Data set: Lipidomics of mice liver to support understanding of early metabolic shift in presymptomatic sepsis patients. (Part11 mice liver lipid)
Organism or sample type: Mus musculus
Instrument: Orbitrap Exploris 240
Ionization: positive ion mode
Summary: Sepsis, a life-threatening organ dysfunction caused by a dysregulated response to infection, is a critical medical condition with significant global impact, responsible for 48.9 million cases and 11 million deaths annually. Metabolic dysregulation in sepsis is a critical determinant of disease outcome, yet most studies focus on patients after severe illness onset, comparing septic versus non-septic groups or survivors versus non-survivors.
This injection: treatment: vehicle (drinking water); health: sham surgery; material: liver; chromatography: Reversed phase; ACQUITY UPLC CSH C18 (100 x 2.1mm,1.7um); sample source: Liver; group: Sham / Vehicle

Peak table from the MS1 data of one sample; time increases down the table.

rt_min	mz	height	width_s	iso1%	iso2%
13.97	1326.228	7.3e5	8	128	-
13.97	1070.367	6.9e5	3	60	-
13.97	818.225	5.9e5	4	82	54
13.97	1240.175	5.1e5	3	67	-
13.97	828.650	4.8e5	3	78	-
13.97	833.605	3.9e5	3	68	-
13.97	856.681	2.2e5	2	-	-
13.97	371.101	2.0e5	11	-	-
13.97	682.485	2.0e5	14	-	-
13.98	1082.368	5.4e5	3	82	65
13.98	1081.361	4.4e5	3	-	-
13.98	1112.339	3.8e5	3	111	-
13.98	998.288	2.3e5	3	-	-
13.98	432.280	1.8e5	114	-	-
13.98	892.542	1.5e5	12	-	-
13.98	884.711	1.5e5	3	-	-
13.99	1056.276	1.4e6	3	100	102
13.99	669.543	9.8e5	4	43	-
13.99	685.516	5.0e5	3	45	-
13.99	665.591	4.2e5	4	-	-
13.99	1386.192	3.6e5	13	132	-
13.99	628.551	2.0e5	9	-	-
13.99	1391.192	1.7e5	3	-	-
13.99	611.185	1.5e5	13	-	-
14.00	860.326	9.2e5	4	77	62
14.01	631.527	3.6e5	4	-	-
14.01	776.653	2.1e5	6	-	-
14.01	647.502	1.6e5	3	-	-
14.02	1205.240	8.5e5	4	88	56
14.02	1218.254	4.6e5	5	96	106
14.02	803.671	4.3e5	5	-	-
14.02	1140.733	3.7e5	4	93	31
14.02	1081.239	2.5e5	4	65	-
14.02	1067.645	2.3e5	3	71	-
14.02	626.572	2.0e5	5	-	-
14.02	245.100	1.6e5	35	-	-
14.02	1095.218	1.6e5	4	106	105
14.02	1217.237	1.4e5	3	-	-
14.04	1074.287	1.3e6	5	99	89
14.04	1130.349	8.2e5	5	104	87
14.04	1204.238	6.8e5	5	-	-
14.04	1102.318	3.5e5	5	73	-
14.04	569.433	3.5e5	21	-	-
14.04	1080.237	2.0e5	4	-	-
14.04	1117.334	2.0e5	7	101	60
14.04	1105.317	2.0e5	4	57	-
14.04	681.541	2.0e5	3	-	-
14.04	1198.139	1.9e5	3	97	65
14.05	593.598	6.2e5	5	43	-
14.05	666.687	4.9e5	6	54	-
14.05	615.580	1.7e5	5	-	-
14.06	657.544	3.0e5	4	37	-
14.06	652.588	2.4e5	4	-	-
14.06	966.226	1.8e5	3	83	-
14.08	587.423	3.4e5	5	52	-
14.09	548.459	7.6e5	5	45	-
14.09	666.640	2.9e5	5	48	-
14.09	688.622	1.9e5	5	47	-
14.09	758.606	1.7e5	5	72	-
14.10	707.702	9.3e5	4	47	16
14.10	616.603	7.4e5	3	44	-
14.10	672.568	3.6e5	3	35	-
14.10	693.688	1.7e5	3	-	-
14.11	1172.305	1.4e6	4	97	99
14.11	1144.272	5.6e5	3	100	90
14.11	1158.283	3.6e5	3	96	91
14.11	640.624	1.9e5	5	-	-
14.11	1157.270	1.5e5	3	-	-
14.12	630.580	1.5e6	4	40	13
14.12	608.598	1.4e6	4	44	-
14.12	681.687	5.3e5	4	48	-
14.12	590.587	4.9e5	4	43	-
14.12	1384.289	4.8e5	28	-	-
14.12	1207.302	4.0e5	3	102	96
14.12	1191.315	2.5e5	5	108	72
14.12	646.553	2.4e5	3	43	-
14.12	1263.360	2.2e5	3	107	76
14.12	1262.355	1.7e5	3	-	-
14.13	820.663	5.1e5	4	53	-
14.13	798.681	5.0e5	5	48	-
14.13	748.543	1.4e5	6	-	-
14.15	1232.272	1.8e6	4	100	-
14.15	1220.253	3.0e5	5	-	-
14.15	685.538	2.6e5	3	-	-
14.16	680.582	5.4e5	5	36	-
14.16	1324.321	3.3e5	7	55	-
14.16	1218.252	2.8e5	3	-	-
14.16	665.460	2.7e5	18	-	-
14.16	1322.321	2.1e5	3	111	-
14.17	888.303	3.9e5	3	-	-
14.17	1225.301	3.2e5	6	105	73
14.17	890.302	2.2e5	3	-	-
14.18	702.413	3.0e5	20	-	-
14.19	1140.732	6.9e5	3	70	29
14.19	817.302	6.5e5	3	46	-
14.19	816.300	5.0e5	4	-	-
14.19	1067.643	4.6e5	3	72	-
14.19	790.585	2.9e5	5	-	-
14.19	1282.363	2.4e5	9	-	-
14.19	778.916	2.3e5	5	-	-
